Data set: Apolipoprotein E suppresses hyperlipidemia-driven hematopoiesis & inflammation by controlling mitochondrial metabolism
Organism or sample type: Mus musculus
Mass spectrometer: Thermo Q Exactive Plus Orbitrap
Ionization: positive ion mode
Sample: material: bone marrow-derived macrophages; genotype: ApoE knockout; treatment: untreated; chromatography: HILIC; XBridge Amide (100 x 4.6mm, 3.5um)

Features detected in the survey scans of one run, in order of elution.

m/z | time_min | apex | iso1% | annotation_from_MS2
205.9614 | 8.85 | 1.4e7 | 5 |
364.9036 | 8.85 | 5.5e6 | 5 |
326.9478 | 8.85 | 2.9e6 | - |
303.9382 | 8.85 | 2.3e6 | - |
368.9315 | 8.85 | 1.4e6 | - |
201.9335 | 8.88 | 5.5e7 | 2 |
299.9103 | 8.88 | 1.5e7 | 3 |
462.8806 | 8.88 | 1.6e6 | - |
283.9364 | 8.88 | 1.3e6 | - |
397.8870 | 8.91 | 4.2e6 | 6 |
495.8642 | 8.91 | 1.8e6 | - |
191.9821 | 8.91 | 1.4e6 | 7 |
136.9358 | 8.94 | 1.3e6 | - |
136.9348 | 8.94 | 1.2e6 | - |
136.9401 | 8.96 | 1.7e8 | 2 |
234.9169 | 8.96 | 7.5e7 | 4 |
79.9897 | 8.96 | 4.6e7 | 2 |
332.8937 | 8.96 | 3.2e7 | 7 |
430.8706 | 8.96 | 7.2e6 | 9 |
112.8957 | 8.96 | 6.4e6 | - |
316.9198 | 8.99 | 6.0e6 | 6 |
528.8478 | 8.99 | 3.3e6 | 12 |
114.8927 | 8.99 | 2.0e6 | - |
414.8966 | 8.99 | 2.0e6 | 9 |
308.8493 | 8.99 | 1.9e6 | - |
626.8236 | 8.99 | 1.4e6 | 12 |
166.9506 | 8.99 | 1.3e6 | - |
136.9456 | 8.99 | 1.2e6 | - |
218.9431 | 9.02 | 9.1e6 | 4 |
122.0811 | 9.02 | 7.8e6 | 5 |
256.9823 | 9.02 | 4.1e6 | 7 |
317.0031 | 9.02 | 3.6e6 | 9 |
106.0862 | 9.10 | 2.5e6 | 10 |
104.9922 | 9.16 | 9.1e6 | - |
118.0862 | 9.16 | 3.7e6 | - | C5H12NO2+
265.1117 | 9.16 | 2.5e6 | 11 | C12H17N4OS+
90.0549 | 9.16 | 1.5e6 | - |
105.0422 | 9.19 | 2.8e7 | - |
83.0603 | 9.19 | 9.3e6 | - |
120.9662 | 9.19 | 9.1e6 | 2 |
128.0682 | 9.19 | 3.6e6 | - |
300.9461 | 9.19 | 1.2e6 | - |
64.0159 | 9.22 | 8.1e7 | - |
284.9722 | 9.22 | 1.5e7 | 6 |
202.9692 | 9.22 | 1.4e7 | 4 |
366.9750 | 9.22 | 6.2e6 | 9 |
225.0344 | 9.22 | 3.7e6 | - |
285.0555 | 9.22 | 3.6e6 | - |
80.9478 | 9.24 | 2.2e6 | - |
326.9568 | 9.27 | 2.9e6 | - |
490.9629 | 9.27 | 1.6e6 | 16 |
135.0028 | 9.27 | 1.4e6 | - |
64.0159 | 9.30 | 1.6e8 | - |
186.9920 | 9.30 | 7.7e6 | - |
244.9540 | 9.30 | 6.1e6 | 5 |
104.9885 | 9.30 | 1.8e6 | - |
268.9983 | 9.33 | 4.5e8 | 7 |
186.9953 | 9.33 | 4.0e8 | 4 |
104.9923 | 9.33 | 2.3e8 | 2 |
146.0188 | 9.33 | 7.6e7 | 4 | C4H5FN3S+
228.0218 | 9.33 | 1.2e7 | - |
165.0134 | 9.33 | 3.4e6 | - |
162.9508 | 9.33 | 1.8e6 | - |
350.9786 | 9.33 | 1.5e6 | - |
254.9830 | 9.33 | 1.4e6 | - |
572.9655 | 9.33 | 1.3e6 | - |
64.0160 | 9.35 | 1.7e8 | - |
408.9597 | 9.35 | 2.3e6 | - |
350.9833 | 9.35 | 1.2e6 | - |
64.0159 | 9.41 | 1.9e8 | - |
105.0422 | 9.41 | 9.2e7 | - |
351.0011 | 9.43 | 2.1e8 | 9 |
433.0043 | 9.43 | 1.4e8 | - |
515.0075 | 9.43 | 9.7e7 | 13 |
679.0119 | 9.43 | 4.3e7 | - |
762.0179 | 9.43 | 6.3e6 | - |
271.0025 | 9.43 | 5.6e6 | - |
435.0089 | 9.43 | 3.4e6 | - |
187.0040 | 9.43 | 2.6e6 | - |
64.0160 | 9.46 | 1.9e8 | - |
269.0136 | 9.46 | 2.7e6 | - |
681.0167 | 9.46 | 1.9e6 | - |
351.0238 | 9.46 | 1.5e6 | - |
104.9960 | 9.49 | 1.7e6 | - |
186.9839 | 9.49 | 1.3e6 | - |
597.0102 | 9.52 | 6.6e7 | - |
843.0172 | 9.52 | 2.1e7 | - |
720.0138 | 9.52 | 3.9e6 | - |
66.3336 | 9.52 | 2.7e6 | - |
884.0191 | 9.52 | 1.9e6 | - |
75.4450 | 9.52 | 1.6e6 | - |
66.3326 | 9.52 | 1.3e6 | - |
105.0423 | 9.54 | 9.9e7 | 5 |
638.5126 | 9.54 | 1.4e6 | - |
64.0160 | 9.57 | 2.0e8 | 2 |
761.0145 | 9.65 | 3.2e7 | - |
598.0137 | 9.65 | 1.0e7 | - |
680.0154 | 9.65 | 7.6e6 | - |
802.0164 | 9.65 | 3.8e6 | - |
188.9994 | 9.65 | 3.2e6 | - |
